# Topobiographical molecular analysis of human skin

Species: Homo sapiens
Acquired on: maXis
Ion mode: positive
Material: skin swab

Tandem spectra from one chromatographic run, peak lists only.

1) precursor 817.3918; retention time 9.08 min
{"ions": [[104.9910,18],[177.0194,28],[201.0293,19],[255.0594,19],[364.9888,38],[652.3250,100],[653.3239,29],[695.0831,20],[814.3196,20],[815.3224,21]]}

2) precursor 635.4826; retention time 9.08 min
{"ions": [[115.0657,63],[117.0416,44],[173.0837,35],[283.1475,96],[284.1508,26],[289.1160,27],[626.7319,100],[627.2267,65],[629.6960,27],[633.1553,31]]}

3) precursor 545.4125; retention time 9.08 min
{"ions": [[109.0225,59],[148.0247,50],[201.0364,52],[241.0759,52],[261.0394,76],[262.0462,59],[336.9650,100],[500.2534,52],[542.2184,85],[543.1612,65]]}

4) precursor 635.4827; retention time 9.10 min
{"ions": [[115.0662,37],[173.0828,78],[231.1035,21],[233.0802,23],[283.1466,58],[626.7198,55],[627.2263,100],[629.2021,21],[632.3258,28],[633.2068,23]]}

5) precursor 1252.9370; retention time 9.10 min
{"ions": [[109.0182,90],[292.7876,77],[309.1548,97],[316.0758,74],[336.9595,74],[395.1993,97],[603.1451,77],[657.2083,84],[661.2299,90],[699.2427,100]]}

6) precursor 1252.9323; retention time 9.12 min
{"ions": [[114.9824,20],[173.0166,12],[321.9958,12],[360.9386,12],[364.8395,12],[380.9203,12],[616.9391,12],[853.9290,12],[1250.8843,12],[1252.9485,100]]}

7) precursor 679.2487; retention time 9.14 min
{"ions": [[283.2376,15],[284.2416,10],[337.0745,52],[338.0775,9],[365.1038,100],[366.1058,15],[663.3976,7],[676.5493,9],[677.4317,6],[677.5591,6]]}

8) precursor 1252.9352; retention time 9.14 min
{"ions": [[117.0588,79],[175.1483,63],[233.0554,100],[299.1158,71],[309.1246,63],[393.3446,76],[527.2226,71],[587.3813,66],[659.4031,66],[1249.8137,84]]}

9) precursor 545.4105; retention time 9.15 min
{"ions": [[163.0564,56],[223.1393,59],[235.1085,56],[299.2441,100],[337.0707,98],[476.2158,59],[509.3636,59],[510.4140,59],[525.3891,59],[543.3495,61]]}

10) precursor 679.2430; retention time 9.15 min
{"ions": [[283.2379,13],[284.2393,4],[337.0754,48],[338.0768,14],[365.1035,100],[366.1081,28],[367.1103,5],[676.5450,6],[677.4084,9],[677.5509,4]]}

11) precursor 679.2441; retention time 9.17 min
{"ions": [[283.0347,14],[336.8326,50],[337.8363,17],[364.8417,100],[365.8417,26],[366.8431,5],[676.0666,8],[676.9495,5],[677.0647,6],[677.4783,4]]}

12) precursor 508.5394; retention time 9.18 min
{"ions": [[206.9751,48],[256.0519,63],[257.0636,85],[266.9400,85],[284.0636,100],[301.8110,48],[336.8222,60],[342.8874,48],[504.9834,71],[506.9915,83]]}

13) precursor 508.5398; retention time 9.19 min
{"ions": [[218.9635,81],[256.0540,100],[269.0359,91],[284.0685,83],[364.8423,85],[475.0414,49],[492.0693,68],[493.0640,62],[504.9805,47],[505.9800,62]]}

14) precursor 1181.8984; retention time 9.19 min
{"ions": [[291.0318,6],[309.0294,100],[310.0316,32],[311.0406,6],[353.0207,7],[364.8423,5],[520.8001,6],[642.9588,8],[1178.9019,5],[1179.9510,55]]}

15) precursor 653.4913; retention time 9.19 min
{"ions": [[278.9687,8],[312.9411,8],[336.8328,100],[337.8347,19],[360.9464,25],[361.9507,10],[370.9439,9],[371.9585,9],[378.9367,24],[650.9938,10]]}

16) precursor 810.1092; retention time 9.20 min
{"ions": [[116.9983,22],[173.0187,16],[281.0313,12],[283.0344,100],[284.0363,31],[364.8377,19],[806.8962,13],[806.9354,23],[807.9425,18],[808.0374,80]]}

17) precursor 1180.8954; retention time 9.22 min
{"ions": [[309.0296,100],[310.0304,24],[311.0281,6],[364.8383,5],[1177.9436,4]]}

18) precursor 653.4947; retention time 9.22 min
{"ions": [[274.9842,8],[283.0416,9],[328.9237,11],[332.9765,9],[336.8325,100],[337.8346,18],[370.9389,23],[371.9419,15],[650.0041,9],[650.0466,9]]}

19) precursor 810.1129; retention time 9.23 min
{"ions": [[115.0192,11],[281.0144,16],[283.0333,100],[284.0330,22],[364.8381,15],[376.8844,11],[411.0219,11],[806.9329,12],[807.9550,16],[808.0344,81]]}

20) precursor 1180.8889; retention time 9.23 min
{"ions": [[111.0295,6],[309.0289,100],[310.0297,32],[311.0362,5],[335.0281,4],[336.8275,5],[612.9641,4],[1177.9148,4]]}

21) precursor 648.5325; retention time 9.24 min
{"ions": [[232.9884,11],[323.0363,22],[336.8325,100],[337.8378,30],[395.0496,16],[396.0591,12],[631.0055,11],[645.9546,13],[646.9490,21],[646.9899,11]]}

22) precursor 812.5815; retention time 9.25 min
{"ions": [[283.0331,82],[284.0367,23],[364.8446,38],[808.0379,27],[808.9615,90],[809.0276,36],[809.4598,100],[809.9724,78],[810.0236,32],[810.9067,23]]}

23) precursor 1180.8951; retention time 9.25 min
{"ions": [[291.0331,5],[309.0297,100],[310.0317,21],[311.0362,5],[364.8362,5],[764.9647,5],[1176.9108,5]]}

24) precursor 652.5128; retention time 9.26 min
{"ions": [[266.9444,9],[336.8332,100],[337.8372,17],[360.9458,24],[361.9532,8],[378.9417,23],[379.9453,13],[411.0315,15],[648.9579,9],[650.9901,12]]}

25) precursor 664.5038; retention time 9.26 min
{"ions": [[116.9952,64],[339.0179,50],[364.8425,63],[623.9702,38],[655.4887,37],[655.9526,41],[660.9552,61],[661.9055,40],[662.9306,100],[662.9773,71]]}

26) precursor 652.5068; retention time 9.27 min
{"ions": [[124.9558,7],[336.8317,100],[337.8340,15],[360.9429,8],[364.8376,10],[378.9449,10],[411.0287,10],[648.9642,6],[649.9664,7],[650.9850,11]]}

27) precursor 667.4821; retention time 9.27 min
{"ions": [[116.9962,15],[173.0130,23],[231.0020,18],[364.8434,22],[655.9686,30],[663.9763,83],[664.4782,100],[664.9753,70],[665.4801,16],[665.9779,26]]}

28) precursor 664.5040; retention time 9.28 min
{"ions": [[115.0167,43],[116.9963,29],[173.0121,44],[232.0143,29],[364.8426,33],[655.4650,54],[655.9726,100],[660.9412,33],[661.9584,57],[662.9551,45]]}

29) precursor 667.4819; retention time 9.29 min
{"ions": [[173.0147,14],[174.9939,9],[364.8414,11],[655.4714,9],[656.4732,10],[663.4576,8],[663.9730,100],[664.4763,80],[664.9799,49],[665.4790,12]]}

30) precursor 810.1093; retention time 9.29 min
{"ions": [[115.0175,19],[116.9954,29],[173.0127,33],[283.0341,100],[284.0377,36],[364.8399,39],[498.9386,30],[806.9332,32],[807.9432,20],[808.0330,64]]}

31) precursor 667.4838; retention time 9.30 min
{"ions": [[115.0183,17],[173.0133,15],[231.0057,10],[655.4726,14],[655.9675,14],[663.9766,100],[664.4784,97],[664.9781,67],[665.4765,24],[665.9835,19]]}

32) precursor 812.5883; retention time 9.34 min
{"ions": [[173.0146,22],[283.0342,35],[284.0385,17],[808.0370,14],[808.9691,73],[809.0277,20],[809.4662,100],[809.9677,54],[810.0433,16],[810.4725,25]]}

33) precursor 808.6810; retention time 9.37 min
{"ions": [[115.0178,21],[116.9966,19],[173.0157,36],[231.0108,28],[270.0011,14],[283.0330,100],[284.0388,19],[289.0076,13],[800.4496,17],[800.9657,13]]}

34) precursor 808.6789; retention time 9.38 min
{"ions": [[115.0189,20],[173.0146,40],[231.0069,26],[232.9845,18],[242.9796,24],[283.0353,100],[284.0382,18],[290.9824,12],[800.4536,17],[806.9573,12]]}

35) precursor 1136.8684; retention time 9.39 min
{"ions": [[309.0291,100],[310.0289,19],[311.0389,5],[336.8301,6],[1133.9968,5],[1134.9053,4]]}

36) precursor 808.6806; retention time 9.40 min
{"ions": [[115.0194,20],[116.9969,23],[173.0146,71],[231.0091,41],[232.9852,23],[241.0028,20],[242.9796,19],[283.0355,100],[284.0368,31],[289.0100,19]]}

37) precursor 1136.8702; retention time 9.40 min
{"ions": [[193.0013,5],[234.9491,4],[291.0263,5],[309.0301,100],[310.0320,32],[353.0215,5],[642.9479,5],[1133.9619,7]]}

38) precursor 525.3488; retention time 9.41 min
{"ions": [[159.9950,52],[161.0046,50],[282.9474,50],[284.0047,48],[326.9447,72],[364.8480,100],[506.0523,54],[521.7979,54],[522.0340,50],[523.1453,57]]}

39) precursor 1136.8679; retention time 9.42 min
{"ions": [[309.0291,100],[310.0332,35],[311.0256,6],[353.0224,7],[1133.8916,5],[1133.9445,5],[1134.8682,4],[1134.9369,5]]}

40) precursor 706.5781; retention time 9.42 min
{"ions": [[232.9896,5],[309.0333,5],[311.0379,5],[323.0320,8],[364.8419,100],[365.8439,27],[366.8438,4],[702.9644,5],[703.0579,5],[704.9589,5]]}

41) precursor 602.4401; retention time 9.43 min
{"ions": [[260.8985,28],[261.9017,12],[278.9667,8],[316.9183,17],[358.9814,6],[364.8434,100],[365.8444,24],[411.0385,5],[598.9642,6],[599.9807,6]]}

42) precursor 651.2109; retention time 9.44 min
{"ions": [[116.9964,7],[266.9408,6],[336.8329,100],[337.8372,16],[338.8389,5],[360.9481,14],[361.9492,5],[378.9438,15],[379.9457,7],[648.9443,20]]}

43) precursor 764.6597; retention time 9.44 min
{"ions": [[109.0161,16],[283.0329,100],[307.0198,26],[308.0199,15],[323.0289,14],[364.8452,18],[760.9366,17],[761.9476,18],[763.0071,14],[763.0502,13]]}

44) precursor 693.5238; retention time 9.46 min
{"ions": [[115.0179,33],[132.9762,37],[255.0249,100],[364.8454,29],[380.8062,39],[381.8134,28],[685.4696,28],[689.9907,34],[690.9508,31],[691.2117,30]]}

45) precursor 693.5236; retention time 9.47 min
{"ions": [[114.9779,64],[173.0144,79],[255.0230,100],[256.0315,55],[260.8980,89],[281.0269,60],[380.8022,60],[689.9495,56],[690.9548,72],[691.9641,81]]}

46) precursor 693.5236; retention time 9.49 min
{"ions": [[115.0191,66],[116.9965,40],[173.0148,100],[281.0182,45],[309.0313,50],[380.8011,39],[684.4669,67],[684.9689,72],[690.9788,45],[691.9818,57]]}

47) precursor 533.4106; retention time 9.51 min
{"ions": [[104.9868,45],[171.0072,49],[193.9657,47],[233.0424,43],[364.8374,100],[517.0635,75],[526.4238,47],[530.9487,79],[531.0255,91],[531.8593,58]]}

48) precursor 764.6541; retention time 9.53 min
{"ions": [[283.0356,100],[284.0387,30],[307.0142,24],[311.0391,10],[336.8371,13],[462.9374,15],[727.0327,12],[762.0376,37],[762.4494,10],[763.0423,14]]}

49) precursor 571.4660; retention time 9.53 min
{"ions": [[95.0080,6],[116.9793,7],[123.0201,6],[260.9003,16],[336.8333,39],[364.8391,10],[411.0336,100],[412.0346,29],[413.0351,7],[567.9969,8]]}

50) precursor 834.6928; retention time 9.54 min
{"ions": [[116.9922,15],[135.0099,15],[173.0185,17],[247.0453,15],[309.0297,100],[310.0310,19],[668.0477,19],[669.0441,16],[831.9142,16],[832.0189,19]]}

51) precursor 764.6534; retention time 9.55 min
{"ions": [[109.0113,7],[283.0352,100],[284.0391,14],[307.0147,17],[336.8350,8],[364.8489,7],[760.9641,8],[762.0338,25],[762.9612,7],[763.0376,16]]}

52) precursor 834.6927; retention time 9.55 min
{"ions": [[174.9704,10],[227.0153,13],[232.0040,9],[279.0038,10],[309.0292,100],[310.0345,13],[669.0494,13],[832.0199,10],[832.9329,10],[833.0318,19]]}

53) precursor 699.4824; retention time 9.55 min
{"ions": [[162.9440,9],[173.0148,12],[242.9779,7],[309.0314,26],[695.4496,94],[695.9542,100],[696.4567,72],[696.9594,23],[697.4479,14],[697.9285,98]]}

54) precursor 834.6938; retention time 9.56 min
{"ions": [[173.0132,12],[309.0298,100],[310.0310,35],[364.8395,14],[711.4196,12],[829.9479,16],[831.9078,12],[832.0121,19],[832.9696,17],[833.0247,20]]}

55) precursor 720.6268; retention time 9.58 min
{"ions": [[283.0370,100],[284.0402,36],[307.0161,49],[329.9772,22],[380.8037,21],[656.9266,19],[716.9854,22],[717.9081,20],[717.9725,18],[718.0436,26]]}

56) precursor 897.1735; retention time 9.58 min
{"ions": [[173.0821,100],[283.1472,52],[284.1500,40],[292.1045,44],[307.1359,40],[585.2028,50],[892.3569,38],[894.3666,82],[894.8328,38],[895.3153,81]]}

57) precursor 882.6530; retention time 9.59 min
{"ions": [[211.0454,26],[227.1096,36],[309.1555,61],[310.1607,35],[311.1653,24],[364.9905,26],[565.1922,30],[878.3826,67],[879.3790,100],[880.3989,40]]}

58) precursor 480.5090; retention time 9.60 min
{"ions": [[112.0852,5],[133.0876,6],[141.0285,6],[141.1112,13],[177.0946,5],[245.8951,6],[256.2616,10],[464.4044,6],[465.3851,5],[480.5148,100]]}

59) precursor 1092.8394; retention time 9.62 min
{"ions": [[97.0607,4],[309.1551,100],[310.1572,51],[311.1625,6],[317.0476,5],[364.9836,9],[928.2424,5],[1091.3103,4]]}

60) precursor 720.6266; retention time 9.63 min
{"ions": [[169.0368,10],[239.0484,9],[283.1481,100],[284.1513,22],[307.1393,31],[307.1781,11],[308.1453,11],[309.1501,12],[717.2554,13],[718.3298,40]]}

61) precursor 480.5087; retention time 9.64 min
{"ions": [[102.0489,25],[141.0579,100],[175.8824,27],[183.1269,31],[186.1086,25],[202.0275,25],[256.1609,48],[336.9795,26],[365.9808,30],[465.1816,34]]}

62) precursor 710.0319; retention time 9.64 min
{"ions": [[309.1517,9],[364.9903,100],[365.9929,26],[366.9930,4],[707.2952,5],[708.2984,5]]}

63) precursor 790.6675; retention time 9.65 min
{"ions": [[265.1386,18],[309.1555,100],[310.1562,22],[336.9718,19],[367.0768,19],[571.1828,17],[771.3098,19],[787.2931,27],[788.2571,23],[788.3436,37]]}

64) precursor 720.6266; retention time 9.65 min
{"ions": [[177.0347,7],[283.1485,100],[284.1515,19],[307.1399,39],[324.1268,7],[364.9915,10],[380.9582,12],[683.3019,9],[717.2563,14],[718.3231,24]]}

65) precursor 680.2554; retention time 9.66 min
{"ions": [[173.0854,5],[283.1530,7],[284.1551,4],[336.9717,46],[337.9714,10],[338.9727,5],[364.9922,100],[365.9948,33],[366.9968,7],[677.3568,4]]}

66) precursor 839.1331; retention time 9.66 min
{"ions": [[227.1111,100],[228.1128,42],[309.1588,26],[310.1572,30],[364.9931,21],[662.3479,34],[835.3777,41],[836.3124,23],[837.2971,24],[837.3102,28]]}

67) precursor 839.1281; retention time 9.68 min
{"ions": [[227.1094,75],[309.1588,51],[310.1564,54],[662.3540,54],[834.3757,63],[835.3818,100],[836.3029,47],[836.3788,75],[837.2055,39],[837.2936,54]]}

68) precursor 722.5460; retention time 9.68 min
{"ions": [[117.0432,18],[283.1525,100],[284.1564,38],[307.1433,14],[380.9586,20],[719.2196,14],[719.9161,14],[720.2706,25],[720.3504,47],[721.0419,29]]}

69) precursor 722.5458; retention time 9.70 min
{"ions": [[115.1131,7],[173.1517,11],[283.2633,53],[284.2664,17],[309.2768,7],[381.1128,10],[719.6260,13],[720.5515,13],[720.6350,45],[722.5556,100]]}

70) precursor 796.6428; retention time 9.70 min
{"ions": [[107.0927,10],[193.0518,11],[227.1990,59],[394.8001,10],[397.3460,23],[480.3057,10],[793.6119,12],[794.6209,17],[794.6685,10],[796.6456,100]]}

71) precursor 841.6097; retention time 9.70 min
{"ions": [[115.1108,14],[227.1989,14],[278.2426,21],[365.1359,22],[662.6121,18],[680.6226,29],[838.6396,100],[839.1405,65],[839.6404,68],[841.6134,75]]}

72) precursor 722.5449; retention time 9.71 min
{"ions": [[173.1543,17],[175.1310,9],[283.2614,76],[284.2676,14],[381.1101,9],[714.0319,13],[719.5317,8],[720.2148,8],[720.6333,47],[722.5518,100]]}

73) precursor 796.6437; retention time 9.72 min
{"ions": [[226.9572,11],[227.1998,53],[228.2006,19],[337.1021,13],[483.8441,11],[601.4453,13],[792.6728,12],[793.6091,22],[793.6774,12],[796.6422,100]]}

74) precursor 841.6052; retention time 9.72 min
{"ions": [[115.1120,20],[117.0909,19],[173.1543,22],[174.1561,20],[227.2003,48],[231.1931,24],[365.1339,33],[838.6365,100],[839.1364,87],[839.6400,98]]}

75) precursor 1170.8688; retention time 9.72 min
{"ions": [[255.2299,100],[256.2334,24],[281.2456,20],[283.2559,11],[309.2758,63],[310.2842,15],[324.2968,11],[337.1035,17],[365.1384,25],[1167.8457,13]]}

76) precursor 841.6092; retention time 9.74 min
{"ions": [[115.1084,12],[117.0890,22],[173.1539,18],[227.1999,32],[231.1939,17],[838.6345,68],[839.1356,100],[839.5379,11],[839.6426,50],[841.6100,68]]}

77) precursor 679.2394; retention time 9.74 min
{"ions": [[283.2609,14],[284.2635,7],[337.1024,56],[338.1055,12],[339.1113,4],[365.1352,100],[366.1360,24],[367.1389,8]]}

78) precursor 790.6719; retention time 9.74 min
{"ions": [[113.0572,16],[307.2612,27],[309.2769,95],[310.2815,40],[367.1459,13],[726.4310,14],[726.5007,13],[787.6538,13],[788.6570,44],[790.6721,100]]}

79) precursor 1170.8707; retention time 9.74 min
{"ions": [[255.2305,66],[256.2349,22],[283.2605,14],[309.2773,100],[310.2800,15],[323.2973,14],[365.1353,16],[1168.8654,13],[1168.9136,14],[1170.8835,72]]}

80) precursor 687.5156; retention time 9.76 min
{"ions": [[115.1072,10],[177.1112,17],[309.2779,73],[310.2815,18],[411.3437,11],[600.4569,10],[684.5217,22],[685.5036,17],[685.5735,12],[687.5198,100]]}

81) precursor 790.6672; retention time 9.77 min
{"ions": [[107.0862,8],[157.1194,6],[307.2614,6],[309.2754,44],[337.1088,8],[396.3647,6],[787.5582,7],[788.5758,6],[788.6639,17],[790.6763,100]]}

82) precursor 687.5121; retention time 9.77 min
{"ions": [[255.2324,9],[309.2769,100],[310.2816,34],[402.2357,13],[599.4615,13],[617.7718,9],[684.4916,14],[684.8258,11],[685.5022,21],[687.5206,68]]}

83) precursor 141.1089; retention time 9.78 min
{"ions": [[112.0873,33],[113.0807,12],[141.1125,100]]}

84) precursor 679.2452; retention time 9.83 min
{"ions": [[337.1031,45],[338.1066,11],[365.1352,100],[366.1384,21],[367.1429,6]]}

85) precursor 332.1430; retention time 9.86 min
{"ions": [[105.0331,24],[149.0586,100],[150.0610,13],[162.9049,4],[292.2722,4]]}

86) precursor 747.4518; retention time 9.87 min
{"ions": [[184.8880,8],[309.2741,25],[310.2735,9],[337.1023,100],[338.1060,29],[339.1105,11],[365.1344,9],[745.5388,11],[745.6333,9],[745.8559,9]]}

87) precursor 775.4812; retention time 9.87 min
{"ions": [[184.0698,11],[309.2752,9],[365.1354,100],[366.1396,33],[367.1346,13],[411.3625,9],[457.3521,10],[633.5001,7],[773.4726,11],[773.5460,8]]}

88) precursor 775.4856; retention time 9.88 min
{"ions": [[151.9680,6],[184.8908,6],[365.1355,100],[366.1361,35],[367.1384,15],[379.2404,7],[395.3612,6],[483.3542,6],[721.6171,7],[773.5578,8]]}

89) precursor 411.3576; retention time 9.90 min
{"ions": [[98.1028,6],[141.1202,7],[142.0722,7],[145.9794,12],[177.0858,6],[180.8847,6],[191.1772,7],[233.0811,7],[261.1091,6],[411.3595,100]]}

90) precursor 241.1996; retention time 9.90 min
{"ions": [[81.0713,10],[105.0345,20],[178.9556,10],[195.1478,12],[199.9232,11],[211.9302,10],[215.9256,10],[225.8861,10],[232.0986,11],[241.2032,100]]}

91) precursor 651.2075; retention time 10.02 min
{"ions": [[149.0581,4],[151.0600,4],[234.0502,5],[334.2607,5],[337.1034,100],[338.1090,24],[339.1024,12],[365.1437,5],[449.7644,4],[555.3510,4]]}
